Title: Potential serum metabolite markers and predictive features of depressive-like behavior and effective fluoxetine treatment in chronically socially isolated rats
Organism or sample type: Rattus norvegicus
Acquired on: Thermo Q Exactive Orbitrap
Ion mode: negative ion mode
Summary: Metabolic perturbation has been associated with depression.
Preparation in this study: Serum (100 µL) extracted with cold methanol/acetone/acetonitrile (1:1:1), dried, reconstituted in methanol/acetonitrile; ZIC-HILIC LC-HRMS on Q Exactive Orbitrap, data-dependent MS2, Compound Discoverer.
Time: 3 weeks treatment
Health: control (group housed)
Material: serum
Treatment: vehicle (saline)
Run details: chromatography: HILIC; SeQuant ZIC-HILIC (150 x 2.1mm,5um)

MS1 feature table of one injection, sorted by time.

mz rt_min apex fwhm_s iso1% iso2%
233.1548 7.07 1.0e4 20 - -
177.1058 7.07 8.1e3 20 - -
742.5394 7.13 5.2e5 13 46 18
714.5082 7.13 4.2e5 10 42 25
246.1095 7.13 1.4e5 13 - -
873.5128 7.13 1.3e5 13 42 -
483.2724 7.13 8.7e4 13 - -
71.0139 7.13 8.1e4 17 - -
507.2719 7.13 5.5e4 17 - -
89.0481 7.13 4.8e4 27 - -
209.0952 7.13 4.0e4 23 - -
847.5345 7.13 3.4e4 17 58 -
728.5590 7.13 3.1e4 17 54 -
821.5182 7.13 2.7e4 10 - -
171.9479 7.13 2.2e4 37 - -
783.5382 7.13 2.0e4 13 - -
756.5906 7.13 1.6e4 13 - -
294.1792 7.13 1.4e4 30 - -
149.0254 7.13 9.7e3 30 - -
164.0000 7.13 8.6e3 17 - -
137.9877 7.13 8.1e3 20 - -
275.0229 7.18 3.3e5 10 - -
263.0228 7.18 3.3e5 13 - -
277.1555 7.18 2.1e5 13 - -
807.5035 7.18 1.3e5 17 56 -
809.5181 7.18 6.6e4 27 - -
762.5089 7.18 6.0e4 23 - -
294.0651 7.18 5.6e4 13 - -
162.0417 7.18 3.3e4 17 - -
754.5037 7.18 2.9e4 17 - -
212.0417 7.18 1.7e4 23 - -
206.0674 7.18 1.5e4 37 - -
191.0106 7.18 1.0e4 40 - -
147.0674 7.18 9.9e3 23 - -
92.0351 7.24 3.9e5 33 - -
195.0515 7.24 9.5e4 23 - -
233.0126 7.24 9.5e4 13 - -
325.0929 7.24 6.2e4 13 - -
169.0185 7.24 6.0e4 10 - -
849.5134 7.24 4.3e4 13 - -
290.0338 7.24 4.2e4 13 - -
185.0229 7.24 3.6e4 20 - -
200.9869 7.24 2.8e4 20 - -
134.0189 7.24 2.2e4 27 - -
256.0593 7.24 1.6e4 20 - -
119.0263 7.24 1.5e4 30 - -
183.8987 7.24 1.4e4 73 - -
191.9946 7.24 1.1e4 27 - -
310.0965 7.29 5.3e5 20 12 4
258.0079 7.29 4.6e5 13 - -
248.0801 7.29 3.2e5 17 28 -
126.9371 7.29 3.1e5 33 - -
249.0075 7.29 2.6e5 13 - -
316.1101 7.29 8.8e4 20 - -
178.8812 7.29 8.3e4 37 - -
373.0921 7.29 7.4e4 17 - -
190.0551 7.29 5.1e4 17 - -
138.0320 7.29 4.9e4 50 - -
163.9092 7.29 4.4e4 27 - -
180.8797 7.29 3.5e4 33 - -
255.0878 7.29 2.7e4 20 - -
283.0781 7.29 2.6e4 27 - -
175.0732 7.29 2.2e4 43 - -
798.5286 7.29 2.1e4 13 - -
221.0128 7.29 1.5e4 127 - -
164.8919 7.29 1.3e4 20 - -
99.0461 7.29 1.2e4 43 - -
220.9842 7.35 4.8e5 13 15 -
207.0515 7.35 3.7e5 60 9 -
377.0699 7.35 3.0e5 13 - -
243.1714 7.35 2.8e5 13 - -
129.0570 7.35 2.7e5 113 - -
116.9085 7.35 2.5e5 73 - -
264.0546 7.35 2.5e5 20 8 -
118.9054 7.35 2.3e5 79 - -
228.0103 7.35 2.2e5 13 15 -
497.1670 7.35 1.8e5 13 33 -
768.5549 7.35 1.2e5 13 42 -
187.0426 7.35 1.1e5 40 - -
71.0139 7.35 1.0e5 13 - -
120.9025 7.35 7.1e4 43 - -
157.8731 7.35 7.0e4 23 - -
354.1193 7.35 4.2e4 17 - -
442.9744 7.35 4.0e4 13 - -
162.8950 7.35 3.9e4 27 - -
483.1516 7.35 3.0e4 13 - -
84.9911 7.35 2.9e4 77 - -
221.9819 7.35 2.8e4 13 - -
269.0876 7.35 2.6e4 27 - -
269.9746 7.35 2.6e4 20 - -
232.9319 7.35 1.9e4 23 - -
266.0960 7.35 1.3e4 27 - -
156.0062 7.35 1.1e4 17 - -
165.0314 7.35 1.0e4 160 - -
229.9373 7.35 9.7e3 37 - -
477.1722 7.40 2.8e5 13 21 -
197.8086 7.40 2.3e5 20 - -
195.8114 7.40 2.0e5 20 - -
155.8752 7.40 1.6e5 30 - -
164.0397 7.40 1.2e5 13 - -
199.8056 7.40 1.1e5 20 - -
215.0334 7.40 9.8e4 27 - -
477.1217 7.40 9.0e4 13 - -
457.0269 7.40 7.5e4 13 - -
540.1677 7.40 7.3e4 13 - -
89.0472 7.40 7.0e4 37 - -
144.0313 7.40 4.8e4 46 - -
241.0726 7.40 4.5e4 17 - -
330.0290 7.40 4.0e4 13 - -
189.8588 7.40 3.6e4 17 - -
157.0126 7.40 2.8e4 30 - -
201.8027 7.40 2.8e4 17 - -
141.8691 7.40 2.7e4 13 - -
248.9219 7.40 1.6e4 20 - -
125.8743 7.40 1.2e4 17 - -
68.0141 7.40 8.3e3 23 - -
162.8401 7.46 1.8e5 17 - -
222.0810 7.46 1.7e5 13 - -
160.8430 7.46 1.6e5 23 - -
431.0988 7.46 5.5e4 13 - -
187.8617 7.46 5.3e4 17 - -
127.0889 7.46 3.9e4 16 - -
79.9570 7.46 3.6e4 23 - -
124.0086 7.46 3.5e4 13 - -
255.8223 7.46 3.2e4 13 - -
458.1455 7.46 1.8e4 13 - -
226.0653 7.46 1.2e4 33 - -
199.9973 7.52 4.6e5 13 15 -
429.0826 7.52 3.7e5 13 24 -
205.9969 7.52 3.7e5 13 - -
810.5293 7.52 3.6e5 13 54 18
418.0271 7.52 2.2e5 13 - -
75.0089 7.52 2.1e5 26 - -
430.0269 7.52 1.7e5 13 - -
401.0005 7.52 1.3e5 13 - -
288.6195 7.52 1.3e5 23 24 -
413.0004 7.52 1.2e5 13 - -
321.0435 7.52 1.1e5 13 - -
287.6115 7.52 8.6e4 13 - -
206.9951 7.52 3.8e4 13 - -
144.1040 7.52 3.6e4 20 - -
200.9952 7.52 3.1e4 13 - -
481.2360 7.52 3.0e4 26 - -
150.0499 7.52 2.3e4 37 - -
192.9295 7.52 2.0e4 20 - -
189.9323 7.52 1.8e4 80 - -
79.9561 7.52 1.8e4 23 - -
361.1501 7.52 1.4e4 30 - -
333.0074 7.57 5.2e5 13 18 -
252.0428 7.57 4.4e5 17 - -
252.7366 7.57 4.4e5 20 - -
285.7075 7.57 3.8e5 10 - -
287.7051 7.57 3.1e5 10 - -
248.7408 7.57 2.9e5 20 - -
283.7098 7.57 1.5e5 10 - -
253.0511 7.57 1.0e5 13 - -
199.8243 7.57 7.8e4 26 - -
347.0375 7.57 7.2e4 16 - -
434.9458 7.57 6.4e4 13 - -
786.5296 7.57 5.2e4 10 - -
194.9975 7.57 3.8e4 23 - -
204.0518 7.57 2.1e4 20 - -
459.2531 7.57 2.0e4 30 - -
151.0622 7.62 4.8e5 13 - -
333.6527 7.62 3.9e5 10 - -
126.0321 7.62 2.7e5 10 - -
252.0544 7.62 1.9e5 17 - -
288.9750 7.62 6.9e4 20 - -
435.2523 7.62 6.4e4 20 - -
186.9441 7.62 5.6e4 17 - -
146.9073 7.62 4.5e4 17 - -
152.9951 7.62 1.6e4 20 - -
537.1618 7.68 3.1e5 17 21 83
369.0824 7.68 2.6e5 13 - -
390.0224 7.68 1.2e5 20 - -
78.9160 7.68 1.2e5 13 - -
257.0780 7.68 9.2e4 13 - -
267.8500 7.68 7.2e4 20 - -
78.9002 7.68 6.0e4 13 - -
230.9700 7.68 5.9e4 23 - -
80.8974 7.68 5.8e4 13 - -
221.9737 7.68 5.0e4 13 - -
231.0623 7.68 5.0e4 13 - -
89.0154 7.68 4.8e4 70 - -
253.0017 7.68 3.6e4 13 - -
301.7699 7.68 2.7e4 20 - -
236.0568 7.68 2.0e4 20 - -
343.0671 7.68 1.8e4 23 - -
132.0678 7.68 1.7e4 43 - -
256.9967 7.68 1.7e4 17 - -
379.6005 7.73 5.3e5 17 - -
182.8255 7.73 5.2e5 17 - -
220.7672 7.73 4.6e5 23 - -
126.9235 7.73 3.9e5 10 - -
513.1618 7.73 3.8e5 13 28 102
258.9820 7.73 3.5e5 23 6 95
124.9255 7.73 3.4e5 10 - -
300.6832 7.73 3.2e5 13 - -
184.8235 7.73 2.9e5 17 - -
180.8278 7.73 2.7e5 17 - -
226.7613 7.73 2.0e5 23 - -
304.6800 7.73 1.9e5 20 - -
302.6818 7.73 1.7e5 17 - -
306.6778 7.73 1.5e5 20 - -
178.8449 7.73 1.4e5 17 - -
392.0204 7.73 1.3e5 17 - -
303.6811 7.73 1.3e5 17 - -
409.2360 7.73 1.3e5 26 21 -
345.0189 7.73 1.3e5 17 - -
180.8428 7.73 1.2e5 20 - -
347.0167 7.73 1.2e5 13 - -
290.6951 7.73 1.2e5 17 - -
415.9983 7.73 1.1e5 13 - -
417.9965 7.73 1.1e5 13 - -
301.6828 7.73 9.1e4 20 - -
308.6758 7.73 8.0e4 20 - -
286.9770 7.73 7.7e4 20 - -
347.7161 7.73 7.4e4 13 - -
305.6791 7.73 7.3e4 20 - -
184.9462 7.73 7.1e4 17 - -
228.9719 7.73 7.1e4 23 - -
265.8521 7.73 6.2e4 20 - -
93.0101 7.73 4.5e4 50 - -
372.0661 7.73 4.4e4 13 - -
407.2204 7.73 4.1e4 17 - -
437.2671 7.73 3.5e4 20 - -
118.0172 7.73 2.2e4 53 - -
339.0719 7.73 1.8e4 13 - -
128.9609 7.73 1.2e4 103 - -
341.0876 7.79 1.9e5 10 - -
447.0592 7.79 1.6e5 10 - -
553.1017 7.79 1.2e5 13 - -
66.0097 7.79 1.1e5 143 - -
71.0139 7.79 1.1e5 26 - -
345.7186 7.79 1.1e5 13 - -
277.7576 7.79 1.1e5 17 - -
201.8223 7.79 9.9e4 23 - -
167.0028 7.79 4.4e4 30 - -
100.0049 7.79 2.9e4 63 - -
134.0008 7.79 2.8e4 80 - -
121.0056 7.79 2.0e4 67 - -
287.0077 7.85 4.8e5 13 - -
365.1352 7.85 2.9e5 13 16 -
492.3456 7.85 2.2e5 10 - -
206.7897 7.85 1.8e5 17 - -
265.0927 7.85 1.3e5 20 - -
173.0099 7.85 1.2e5 30 - -
233.8085 7.85 6.5e4 23 - -
89.0358 7.85 4.2e4 20 - -
193.0360 7.85 4.0e4 23 - -
135.0310 7.85 3.6e4 50 - -
127.0413 7.85 1.7e4 66 - -
105.0205 7.90 5.0e5 20 - -
170.9978 7.90 4.3e5 10 - -
145.0153 7.90 3.4e5 36 - -
207.9947 7.90 2.9e5 13 18 -
180.8138 7.90 1.6e5 17 - -
416.9953 7.90 8.8e4 13 - -
73.0296 7.90 6.9e4 17 - -
434.0219 7.90 6.1e4 17 - -
337.0386 7.90 5.1e4 20 - -
130.9311 7.90 4.0e4 163 - -
203.0376 7.90 1.9e4 27 - -
172.9929 7.90 1.9e4 20 - -
526.2939 7.96 4.4e5 13 - -
178.8162 7.96 3.5e5 20 - -
528.3098 7.96 2.7e5 20 35 -
86.0001 7.96 2.6e5 36 - -
176.8182 7.96 2.5e5 17 - -
106.9820 7.96 1.7e5 13 - -
262.1294 7.96 1.6e5 17 - -
305.0546 7.96 1.2e5 13 - -
144.1041 7.96 1.2e5 13 - -
506.3248 7.96 1.1e5 10 - -
188.0936 7.96 9.8e4 10 - -
125.9922 7.96 9.8e4 13 - -
508.3406 7.96 9.1e4 13 - -
178.8813 7.96 8.8e4 27 - -
89.0022 7.96 8.6e4 30 - -
255.0804 7.96 6.8e4 10 - -
399.0679 7.96 6.1e4 10 - -
94.9816 7.96 5.2e4 13 - -
160.8979 7.96 4.7e4 30 - -
313.0929 7.96 4.7e4 30 - -
122.9771 7.96 4.6e4 17 - -
150.9989 7.96 4.5e4 40 - -
182.8113 7.96 3.5e4 13 - -
358.0528 7.96 3.2e4 33 - -
436.0950 7.96 2.9e4 13 - -
192.9295 7.96 2.8e4 37 - -
248.9218 7.96 2.6e4 20 - -
182.0468 7.96 2.4e4 23 - -
311.1686 7.96 2.3e4 20 - -
82.0303 7.96 1.8e4 27 - -
109.0421 7.96 1.2e4 27 - -
466.2937 8.01 5.0e5 13 25 -
346.0812 8.01 4.7e5 13 - -
160.0415 8.01 2.3e5 13 - -
504.3093 8.01 1.6e5 13 - -
494.3254 8.01 1.5e5 10 - -
155.8753 8.01 1.4e5 23 - -
239.0774 8.01 1.3e5 10 - -
230.9971 8.01 8.8e4 13 - -
138.0321 8.01 5.2e4 23 - -
232.9316 8.01 4.6e4 17 - -
138.0208 8.01 4.2e4 73 - -
180.8796 8.01 3.7e4 23 - -
151.0411 8.01 3.7e4 80 - -
193.0723 8.01 3.2e4 60 - -
161.0230 8.01 2.9e4 23 - -
194.0828 8.01 2.5e4 30 - -
119.0264 8.01 2.4e4 23 - -
211.0366 8.01 2.2e4 23 - -
165.0201 8.01 2.0e4 17 - -
157.0154 8.01 2.0e4 20 - -
229.9374 8.01 1.9e4 20 - -
205.0359 8.01 1.6e4 30 - -
191.0106 8.01 1.1e4 40 - -
266.0880 8.07 4.9e5 13 - -
450.2625 8.07 3.8e5 13 27 -
597.3046 8.07 3.7e5 13 32 -
595.2887 8.07 3.4e5 13 32 -
231.9319 8.07 3.3e5 27 - -
585.3045 8.07 2.3e5 13 - -
306.0576 8.07 2.1e5 10 - -
220.0831 8.07 1.9e5 13 - -
310.1141 8.07 9.2e4 13 - -
255.2325 8.07 8.1e4 17 - -
308.0773 8.07 6.4e4 17 - -
187.9426 8.07 6.2e4 27 - -
135.9721 8.07 4.6e4 33 - -
146.0470 8.07 4.3e4 13 - -
162.8950 8.07 4.2e4 20 - -
89.0342 8.07 3.4e4 23 - -
110.0261 8.07 3.4e4 17 - -
138.8613 8.07 3.4e4 13 - -
142.0520 8.07 3.1e4 13 - -
111.0101 8.07 2.6e4 27 - -
205.0723 8.07 2.3e4 40 - -
268.9972 8.07 2.3e4 17 - -
146.0188 8.07 2.2e4 36 - -
229.9527 8.07 1.9e4 33 - -
188.9338 8.07 1.6e4 30 - -
164.8918 8.07 1.5e4 17 - -
245.9474 8.07 1.4e4 13 - -
215.0334 8.12 5.5e5 13 - -
134.8664 8.12 3.5e5 20 - -
285.0614 8.12 3.5e5 10 - -
126.9372 8.12 3.0e5 24 - -
162.8401 8.12 2.7e5 10 - -
464.3144 8.12 2.6e5 10 - -
160.8430 8.12 2.6e5 10 - -
75.0090 8.12 2.4e5 43 - -
242.0521 8.12 2.3e5 20 - -
136.8644 8.12 1.4e5 20 - -
71.0139 8.12 1.4e5 20 - -
438.2625 8.12 9.8e4 13 - -
187.8617 8.12 9.0e4 10 - -
164.8370 8.12 7.4e4 10 - -
157.8730 8.12 6.1e4 23 - -
189.8589 8.12 6.1e4 20 - -
159.8704 8.12 2.3e4 17 - -
448.0637 8.12 1.5e4 14 - -
134.0189 8.12 1.4e4 17 - -
117.9301 8.12 1.3e4 17 - -
171.1148 8.18 3.2e5 10 - -
217.0301 8.18 1.7e5 13 - -
635.2843 8.18 6.5e4 14 - -
163.9093 8.18 4.4e4 20 - -
104.0445 8.18 2.4e4 162 - -
188.9500 8.18 2.4e4 40 - -
215.0680 8.18 2.4e4 30 - -
190.9293 8.23 1.9e5 50 - -
880.6076 8.23 1.4e5 17 - -
195.0517 8.23 1.2e5 14 - -
329.0878 8.23 4.7e4 14 - -
146.9245 8.23 2.5e4 27 - -
102.9498 8.23 2.1e4 40 - -
870.5864 8.29 1.3e5 14 54 17
146.9397 8.29 8.8e4 37 - -
324.0724 8.29 4.9e4 20 - -
171.9479 8.29 4.6e4 14 - -
605.3305 8.29 1.9e4 14 - -
800.5453 8.35 2.7e5 10 44 -
812.5817 8.35 9.0e4 14 - -
265.0577 8.35 8.2e4 17 - -
868.5702 8.35 4.6e4 17 55 -
60.4760 8.35 3.5e4 10 - -
98.9079 8.35 1.5e4 20 - -
788.5451 8.41 2.9e5 10 45 -
816.5761 8.41 1.8e5 13 55 -
842.5555 8.41 1.8e5 20 66 -
310.0019 8.41 1.8e5 13 - -
790.5599 8.41 1.4e5 13 41 -
89.2882 8.41 1.4e5 10 - -
193.0359 8.41 6.4e4 17 - -
127.9406 8.41 1.1e4 17 - -
71.0139 8.46 4.5e5 13 - -
238.1299 8.46 4.2e5 13 - -
776.5451 8.46 3.4e5 13 39 -
